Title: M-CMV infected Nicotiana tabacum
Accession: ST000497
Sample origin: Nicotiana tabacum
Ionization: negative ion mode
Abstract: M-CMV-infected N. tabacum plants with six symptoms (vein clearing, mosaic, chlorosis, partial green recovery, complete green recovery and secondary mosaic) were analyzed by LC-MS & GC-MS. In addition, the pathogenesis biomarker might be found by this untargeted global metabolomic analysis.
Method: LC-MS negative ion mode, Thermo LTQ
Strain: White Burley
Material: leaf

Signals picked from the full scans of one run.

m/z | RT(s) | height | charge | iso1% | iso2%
817.6 | 295 | 8.5e2 | - | - | -
835.4 | 295 | 8.2e2 | - | - | -
306.6 | 295 | 3.9e3 | - | - | -
741.5 | 295 | 3.9e3 | - | - | -
667.5 | 295 | 3.0e3 | - | - | -
618.5 | 295 | 1.5e3 | - | - | -
419.4 | 295 | 1.4e3 | - | - | -
876.9 | 295 | 1.3e3 | - | - | -
795.3 | 295 | 1.2e3 | - | - | -
607.4 | 295 | 1.1e3 | - | - | -
728.8 | 295 | 1.0e3 | - | - | -
520.5 | 295 | 9.4e2 | - | - | -
704.6 | 295 | 8.7e2 | - | - | -
518.3 | 295 | 8.4e2 | - | - | -
537.4 | 295 | 8.4e2 | - | - | -
750.8 | 295 | 8.2e2 | - | - | -
640.5 | 295 | 7.4e2 | - | - | -
458.3 | 295 | 7.1e2 | - | - | -
393.2 | 296 | 5.0e3 | - | - | -
801.4 | 296 | 4.8e3 | 1 | 40 | 26
759.4 | 296 | 3.7e3 | - | - | -
401.1 | 296 | 3.2e3 | - | - | -
503.4 | 296 | 2.6e3 | - | - | -
626.5 | 296 | 2.0e3 | - | - | -
462.4 | 296 | 1.5e3 | - | - | -
625.5 | 296 | 9.2e2 | - | - | -
689.5 | 296 | 8.4e2 | - | - | -
632.5 | 296 | 8.1e2 | - | - | -
673.4 | 296 | 7.9e2 | - | - | -
538.5 | 296 | 7.1e2 | - | - | -
277.2 | 296 | 5.2e3 | - | - | -
344.4 | 296 | 2.9e3 | - | - | -
321.2 | 296 | 2.6e3 | - | - | -
390.6 | 296 | 1.2e3 | - | - | -
350.3 | 296 | 1.1e3 | - | - | -
482.2 | 296 | 1.1e3 | - | - | -
729.2 | 296 | 9.8e2 | - | - | -
282.4 | 296 | 9.3e2 | - | - | -
435.4 | 297 | 3.5e3 | 1 | 41 | -
278.3 | 297 | 2.3e3 | - | - | -
511.2 | 297 | 1.4e3 | - | - | -
452.5 | 297 | 7.1e2 | - | - | -
715.2 | 297 | 3.2e3 | - | - | -
596.4 | 297 | 1.2e3 | - | - | -
386.7 | 297 | 1.1e3 | - | - | -
238.3 | 297 | 1.1e3 | - | - | -
432.5 | 297 | 1.1e3 | - | - | -
525.4 | 297 | 1.0e3 | - | - | -
407.3 | 297 | 9.8e2 | - | - | -
744.6 | 297 | 8.5e2 | - | - | -
842.9 | 297 | 7.9e2 | - | - | -
686.5 | 297 | 7.7e2 | - | - | -
395.3 | 298 | 4.3e3 | - | - | -
591.4 | 298 | 3.1e3 | 1 | 43 | -
743.5 | 298 | 1.1e3 | - | - | -
520.4 | 298 | 1.0e3 | - | - | -
512.2 | 298 | 9.6e2 | - | - | -
212.2 | 298 | 8.8e2 | - | - | -
644.4 | 298 | 8.4e2 | - | - | -
523.4 | 298 | 2.7e3 | - | - | -
569.4 | 298 | 1.7e3 | - | - | -
358.3 | 298 | 1.1e3 | - | - | -
555.4 | 298 | 1.0e3 | - | - | -
590.7 | 298 | 8.4e2 | - | - | -
566.5 | 298 | 7.3e2 | - | - | -
582.5 | 298 | 7.1e2 | - | - | -
938.4 | 299 | 5.6e3 | 1 | 39 | -
375.3 | 299 | 2.1e3 | - | - | -
236.1 | 299 | 2.1e3 | - | - | -
404.3 | 299 | 1.3e3 | - | - | -
476.4 | 299 | 1.2e3 | - | - | -
613.4 | 299 | 1.2e3 | - | - | -
635.5 | 299 | 1.1e3 | - | - | -
563.3 | 299 | 9.7e2 | - | - | -
536.6 | 299 | 8.5e2 | - | - | -
264.4 | 299 | 2.0e3 | - | - | -
574.5 | 299 | 1.7e3 | - | - | -
962.8 | 299 | 1.1e3 | - | - | -
818.8 | 299 | 1.1e3 | - | - | -
845.7 | 299 | 1.0e3 | - | - | -
674.5 | 299 | 9.1e2 | - | - | -
188.3 | 299 | 4.6e3 | - | - | -
699.2 | 299 | 4.4e3 | 1 | 48 | 22
625.4 | 299 | 1.3e3 | - | - | -
655.3 | 299 | 1.2e3 | - | - | -
602.6 | 299 | 1.0e3 | - | - | -
547.4 | 299 | 8.8e2 | - | - | -
730.6 | 299 | 7.6e2 | - | - | -
278.5 | 300 | 1.1e3 | - | - | -
904.5 | 300 | 7.2e3 | 1 | 56 | 29
467.4 | 300 | 2.3e3 | - | - | -
410.3 | 300 | 1.8e3 | - | - | -
631.4 | 300 | 1.7e3 | - | - | -
468.4 | 300 | 1.5e3 | - | - | -
821.4 | 300 | 7.3e2 | - | - | -
431.3 | 301 | 1.9e3 | - | - | -
662.6 | 301 | 9.5e2 | - | - | -
772.7 | 301 | 9.4e2 | - | - | -
250.3 | 301 | 5.1e3 | - | - | -
508.4 | 301 | 2.4e3 | - | - | -
289.3 | 301 | 9.1e2 | - | - | -
675.2 | 301 | 9.0e2 | - | - | -
694.6 | 301 | 8.7e2 | - | - | -
556.4 | 301 | 8.7e2 | - | - | -
617.4 | 301 | 7.7e2 | - | - | -
273.2 | 302 | 4.7e3 | - | - | -
481.5 | 302 | 3.2e3 | - | - | -
482.5 | 302 | 1.8e3 | - | - | -
665.3 | 302 | 1.5e3 | - | - | -
649.5 | 302 | 1.0e3 | - | - | -
664.6 | 302 | 9.6e2 | - | - | -
203.1 | 302 | 9.4e2 | - | - | -
711.5 | 302 | 9.3e2 | - | - | -
428.4 | 302 | 6.5e3 | - | - | -
707.4 | 302 | 5.1e3 | 1 | 43 | -
393.3 | 302 | 5.1e3 | 1 | 39 | -
387.4 | 302 | 4.1e3 | 1 | 34 | -
474.7 | 302 | 3.4e3 | - | - | -
111.2 | 302 | 3.3e3 | - | - | -
337.3 | 302 | 3.1e3 | - | - | -
427.3 | 302 | 3.0e3 | - | - | -
697.1 | 302 | 2.9e3 | - | - | -
235.2 | 302 | 2.3e3 | - | - | -
874.4 | 302 | 1.6e3 | 1 | 40 | -
729.4 | 302 | 1.6e3 | - | - | -
603.4 | 302 | 1.5e3 | - | - | -
539.3 | 302 | 1.5e3 | - | - | -
240.2 | 302 | 1.2e3 | - | - | -
652.5 | 302 | 1.2e3 | - | - | -
601.6 | 302 | 1.2e3 | - | - | -
220.5 | 302 | 1.2e3 | - | - | -
817.4 | 302 | 1.0e3 | - | - | -
615.5 | 302 | 8.7e2 | - | - | -
734.1 | 302 | 8.3e2 | - | - | -
742.5 | 302 | 7.7e2 | - | - | -
794.7 | 302 | 7.5e2 | - | - | -
222.3 | 302 | 7.2e2 | - | - | -
751.5 | 302 | 7.2e2 | - | - | -
429.1 | 303 | 4.5e3 | - | - | -
336.6 | 303 | 1.5e3 | - | - | -
500.5 | 303 | 1.4e3 | - | - | -
528.4 | 303 | 1.4e3 | - | - | -
515.4 | 303 | 1.2e3 | - | - | -
642.8 | 303 | 1.1e3 | - | - | -
661.3 | 303 | 9.4e2 | - | - | -
408.4 | 303 | 9.2e2 | - | - | -
802.5 | 303 | 8.5e2 | - | - | -
110.2 | 303 | 7.7e2 | - | - | -
299.2 | 303 | 5.0e3 | - | - | -
471.4 | 303 | 1.8e3 | - | - | -
663.4 | 303 | 1.8e3 | - | - | -
400.5 | 303 | 1.6e3 | - | - | -
416.3 | 303 | 1.3e3 | - | - | -
541.4 | 303 | 1.3e3 | - | - | -
494.4 | 303 | 9.5e2 | - | - | -
514.5 | 303 | 9.2e2 | - | - | -
535.4 | 303 | 7.4e2 | - | - | -
682.5 | 303 | 7.2e2 | - | - | -
287.3 | 304 | 6.9e3 | 1 | 20 | -
92.1 | 304 | 5.7e3 | - | - | -
280.4 | 304 | 3.0e3 | - | - | -
430.2 | 304 | 2.7e3 | - | - | -
413.3 | 304 | 2.5e3 | - | - | -
486.5 | 304 | 2.5e3 | - | - | -
432.3 | 304 | 1.7e3 | - | - | -
583.4 | 304 | 1.3e3 | - | - | -
713.5 | 304 | 1.2e3 | - | - | -
512.5 | 304 | 1.2e3 | - | - | -
605.5 | 304 | 1.1e3 | - | - | -
710.6 | 304 | 9.6e2 | - | - | -
769.4 | 304 | 9.6e2 | - | - | -
721.6 | 304 | 9.0e2 | - | - | -
795.4 | 304 | 9.0e2 | - | - | -
643.5 | 304 | 8.7e2 | - | - | -
630.4 | 304 | 8.4e2 | - | - | -
296.6 | 304 | 7.4e2 | - | - | -
591.3 | 304 | 1.2e3 | - | - | -
606.4 | 304 | 9.4e2 | - | - | -
212.2 | 304 | 9.2e2 | - | - | -
483.4 | 305 | 3.8e3 | 1 | 44 | -
531.2 | 305 | 2.1e3 | - | - | -
414.3 | 305 | 1.9e3 | - | - | -
374.4 | 305 | 1.8e3 | - | - | -
511.4 | 305 | 1.3e3 | - | - | -
937.5 | 305 | 1.1e3 | - | - | -
656.7 | 305 | 9.2e2 | - | - | -
620.5 | 305 | 9.0e2 | - | - | -
245.2 | 305 | 8.6e2 | - | - | -
570.4 | 305 | 8.1e2 | - | - | -
485.5 | 305 | 6.6e3 | - | - | -
469.5 | 305 | 5.4e3 | 1 | 32 | -
482.7 | 305 | 3.1e3 | - | - | -
650.5 | 305 | 2.8e3 | - | - | -
651.5 | 305 | 2.5e3 | - | - | -
509.4 | 305 | 1.4e3 | - | - | -
564.3 | 305 | 1.3e3 | - | - | -
698.3 | 305 | 1.3e3 | - | - | -
747.6 | 305 | 1.2e3 | - | - | -
402.3 | 305 | 1.1e3 | - | - | -
725.6 | 305 | 1.1e3 | - | - | -
